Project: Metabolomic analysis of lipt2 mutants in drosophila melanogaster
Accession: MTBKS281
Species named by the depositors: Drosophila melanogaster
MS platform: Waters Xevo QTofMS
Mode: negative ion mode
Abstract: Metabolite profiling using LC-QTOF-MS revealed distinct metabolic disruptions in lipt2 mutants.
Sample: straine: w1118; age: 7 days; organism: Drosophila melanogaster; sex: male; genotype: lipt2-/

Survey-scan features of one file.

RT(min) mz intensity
10.35 118.927 2.5e1
10.35 115.007 3.0e0
10.36 157.991 2.8e1
10.36 87.007 9.1e0
10.37 143.031 1.7e1
10.37 92.929 1.2e1
10.38 130.944 1.8e1
10.38 102.956 1.5e1
10.39 74.942 7.1e0
10.41 134.944 1.3e1
10.41 120.925 8.1e0
10.41 105.017 6.0e0
10.41 201.020 5.1e0
10.42 89.023 2.0e1
10.42 60.020 6.1e0
10.42 192.954 4.1e0
10.43 151.041 7.1e0
10.44 118.973 8.5e0
10.45 641.016 2.0e0
10.47 641.005 6.1e0
10.47 100.043 3.0e0
10.48 119.032 2.4e1
10.48 121.029 1.9e1
10.48 118.966 9.7e0
10.49 143.036 1.6e1
10.49 182.075 6.1e0
10.49 199.804 5.1e0
10.51 99.042 8.7e0
10.51 352.950 6.1e0
10.52 159.068 5.1e0
10.52 218.139 2.0e0
10.52 282.941 2.0e0
10.52 626.800 2.0e0
10.54 110.898 2.4e1
10.54 202.093 1.5e1
10.54 219.042 8.1e0
10.54 250.817 2.0e0
10.55 108.903 2.7e1
10.55 100.932 1.6e1
10.55 87.009 9.1e0
10.55 143.982 9.1e0
10.56 87.042 9.1e0
10.56 161.083 6.1e0
10.57 254.964 8.1e0
10.57 173.084 8.1e0
10.57 159.398 2.0e0
10.58 144.973 1.2e1
10.58 280.137 1.1e1
10.58 85.030 3.0e0
10.61 116.973 2.6e1
10.61 92.928 1.0e1
10.63 119.036 2.1e1
10.63 202.988 1.2e1
10.64 157.995 2.2e1
10.64 60.019 9.1e0
10.64 112.894 6.4e0
10.64 74.939 5.6e0
10.64 354.928 4.1e0
10.64 255.811 2.0e0
10.65 96.960 6.1e0
10.66 244.153 8.4e0
10.68 280.133 1.2e1
10.68 128.003 6.1e0
10.68 133.016 4.1e0
10.69 202.094 1.5e1
10.69 282.131 5.6e0
10.69 182.068 4.1e0
10.70 92.927 1.3e1
10.71 352.945 7.1e0
10.71 254.954 5.3e0
10.72 579.029 2.1e1
10.72 118.972 9.1e0
10.72 191.094 5.1e0
10.73 102.952 1.1e1
10.73 238.997 8.1e0
10.73 129.051 4.1e0
10.75 169.052 6.8e0
10.75 99.010 3.0e0
10.76 200.093 1.6e1
10.76 426.017 9.1e0
10.76 120.928 8.1e0
10.77 87.009 9.5e0
10.77 336.969 5.6e0
10.77 101.928 2.0e0
10.78 157.205 2.0e0
10.79 117.016 6.9e0
10.82 320.989 2.0e0
10.83 89.022 1.3e1
10.83 182.985 6.1e0
10.83 103.039 3.0e0
10.84 119.034 2.4e1
10.84 120.925 1.0e1
10.84 115.038 5.1e0
10.84 176.105 5.1e0
10.84 96.962 5.1e0
10.85 72.942 2.4e1
10.85 99.046 1.1e1
10.85 60.016 1.0e1
10.85 112.896 5.1e0
10.87 144.973 1.6e1
10.87 96.965 5.1e0
10.87 182.993 4.1e0
10.89 154.089 1.3e1
10.89 94.925 7.0e0
10.90 110.897 1.9e1
10.90 87.011 1.0e1
10.90 191.090 7.1e0
10.90 80.980 3.0e0
10.91 157.997 2.5e1
10.91 239.001 1.2e1
10.91 156.101 8.1e0
10.92 155.072 2.5e1
10.92 74.940 9.1e0
10.92 199.802 6.1e0
10.94 142.020 1.8e1
10.96 129.089 6.1e0
10.96 85.029 6.1e0
10.97 130.941 1.2e1
10.97 144.976 1.2e1
10.97 134.893 7.5e0
10.98 116.971 2.4e1
10.98 117.017 4.4e0
11.00 143.982 6.1e0
11.00 101.066 5.8e0
11.01 111.079 2.0e1
11.01 92.933 6.1e0
11.03 74.943 7.1e0
11.03 145.041 2.0e0
11.04 187.065 1.1e1
11.04 112.899 5.1e0
11.05 120.928 9.1e0
11.05 87.009 8.1e0
11.05 91.004 7.1e0
11.06 87.046 9.1e0
11.06 96.966 7.1e0
11.06 103.033 3.0e0
11.07 110.902 2.1e1
11.07 102.957 1.1e1
11.07 312.930 2.0e0
11.10 99.047 8.1e0
11.10 101.023 5.1e0
11.11 169.050 1.1e1
11.11 328.897 3.0e0
11.12 181.070 2.8e1
11.13 172.095 1.5e1
11.13 202.984 1.4e1
11.13 112.895 5.3e0
11.13 436.909 3.0e0
11.13 98.963 3.0e0
11.14 144.975 1.5e1
11.15 118.933 2.1e1
11.15 191.089 1.1e1
11.15 338.933 7.8e0
11.15 228.999 6.1e0
11.17 200.101 2.0e1
11.17 112.082 8.1e0
11.18 118.927 1.6e1
11.18 120.926 1.0e1
11.19 165.020 1.9e1
11.19 143.982 6.1e0
11.20 202.098 1.1e1
11.20 184.065 9.1e0
11.20 272.121 9.1e0
11.21 118.990 1.3e1
11.21 60.017 8.1e0
11.22 217.042 2.5e1
11.22 162.983 2.1e1
11.22 170.089 4.1e0
11.22 90.999 4.1e0
11.24 183.027 5.1e0
11.24 228.026 2.0e0
11.25 125.051 9.1e0
11.26 100.934 1.9e1
11.27 144.973 2.0e1
11.27 78.917 3.0e0
11.28 91.005 4.1e0
11.29 134.944 1.4e1
11.29 282.131 7.1e0
11.29 117.016 7.1e0
11.31 200.095 1.9e1
11.31 101.059 4.1e0
11.31 198.811 2.0e0
11.31 136.942 2.0e0
11.33 216.998 2.3e1
11.34 142.017 1.9e1
11.34 154.087 1.1e1
11.34 121.030 9.1e0
11.34 171.064 9.1e0
11.35 119.035 2.3e1
11.35 120.928 1.2e1
11.35 257.823 9.1e0
11.35 92.928 8.1e0
11.35 221.845 3.0e0
11.36 118.931 1.9e1
11.36 255.822 1.2e1
11.36 85.023 4.1e0
11.38 217.046 2.7e1
11.38 129.011 1.1e1
11.38 60.015 1.0e1
11.39 181.066 2.3e1
